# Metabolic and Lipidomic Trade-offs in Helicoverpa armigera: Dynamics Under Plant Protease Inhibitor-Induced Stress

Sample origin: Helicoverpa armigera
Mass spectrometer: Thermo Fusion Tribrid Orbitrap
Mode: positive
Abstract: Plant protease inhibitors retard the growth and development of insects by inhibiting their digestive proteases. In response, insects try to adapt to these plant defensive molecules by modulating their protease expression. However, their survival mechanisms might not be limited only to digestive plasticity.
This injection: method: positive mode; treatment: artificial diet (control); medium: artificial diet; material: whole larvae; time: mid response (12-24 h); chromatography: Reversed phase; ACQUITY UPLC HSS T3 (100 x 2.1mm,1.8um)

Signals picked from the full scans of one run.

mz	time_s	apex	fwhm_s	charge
1083.0063	1009	1.6e5	15	1
707.4919	1009	1.5e5	83	-
1009.9146	1009	1.3e5	15	1
752.7911	1009	8.4e4	83	-
1035.9301	1009	6.5e4	17	1
1061.9455	1009	4.6e4	18	1
1056.9905	1011	1.6e5	18	1
614.8189	1011	1.2e5	100	-
412.8533	1011	8.8e4	90	-
1087.9620	1011	5.2e4	15	1
606.7872	1011	4.5e4	90	-
548.8283	1013	7.1e4	101	-
740.7653	1013	4.7e4	98	-
810.7504	1015	4.5e4	90	-
406.3293	1016	3.2e5	94	-
1097.0219	1016	1.5e5	26	-
1101.9771	1016	5.0e4	26	-
846.6961	1018	5.3e4	50	-
413.2664	1020	1.4e5	81	-
478.8438	1020	9.4e4	96	-
480.8408	1020	5.7e4	100	-
604.7903	1020	4.5e4	101	-
1018.9745	1022	5.9e5	16	1
1044.9904	1022	3.3e5	18	1
1071.0062	1022	2.2e5	18	1
1023.9299	1022	1.7e5	16	1
685.4364	1022	1.5e5	79	-
1049.9456	1022	1.1e5	18	1
407.3325	1022	8.7e4	81	-
708.4954	1022	7.1e4	92	-
437.8752	1022	4.3e4	89	-
901.7265	1024	8.8e4	96	-
1075.9613	1024	5.1e4	20	1
898.7278	1026	1.4e5	50	-
876.7417	1026	4.5e4	74	-
674.7747	1026	4.4e4	92	-
1098.0252	1027	1.2e5	26	-
672.7778	1027	4.9e4	92	-
1059.0061	1031	2.1e5	15	1
1085.0218	1031	1.4e5	17	1
1032.9907	1031	9.4e4	15	1
899.7310	1031	8.8e4	55	1
1063.9617	1031	6.5e4	17	1
1111.0376	1033	1.7e5	13	1
1099.0371	1033	1.4e5	26	1
546.8314	1033	1.1e5	98	-
1089.9770	1033	5.0e4	15	1
410.8563	1037	1.2e5	90	-
750.7942	1037	1.2e5	96	1
616.8159	1037	8.3e4	94	-
641.8380	1037	4.3e4	96	-
1073.0216	1039	1.0e5	26	-
686.4398	1039	7.2e4	72	-
1125.0536	1039	5.5e4	17	1
1101.0444	1039	4.6e4	26	-
682.8066	1041	1.2e5	98	-
254.1725	1043	4.3e4	94	-
1074.0252	1044	7.6e4	26	-
420.8851	1048	3.5e5	109	-
818.7818	1048	1.1e5	81	-
684.8034	1048	8.4e4	101	-
1048.0099	1048	6.2e4	17	1
954.7569	1052	9.5e4	85	1
886.7683	1052	9.1e4	83	1
587.5493	1052	5.3e4	66	1
820.7786	1054	7.1e4	89	-
1158.7195	1054	5.8e4	57	-
1160.7167	1054	4.3e4	59	-
559.5179	1055	4.5e4	68	-
621.3937	1057	1.2e5	26	2
490.8695	1057	8.8e4	107	-
1090.7317	1057	6.7e4	78	1
599.3804	1059	1.4e5	26	1
577.8691	1059	1.0e5	22	-
1022.7444	1059	8.2e4	76	1
794.8171	1059	6.5e4	33	1
665.4202	1059	6.0e4	18	2
726.8296	1059	5.1e4	29	-
643.9087	1059	4.7e4	22	2
862.8052	1063	8.0e4	22	1
999.7787	1064	4.6e4	24	-
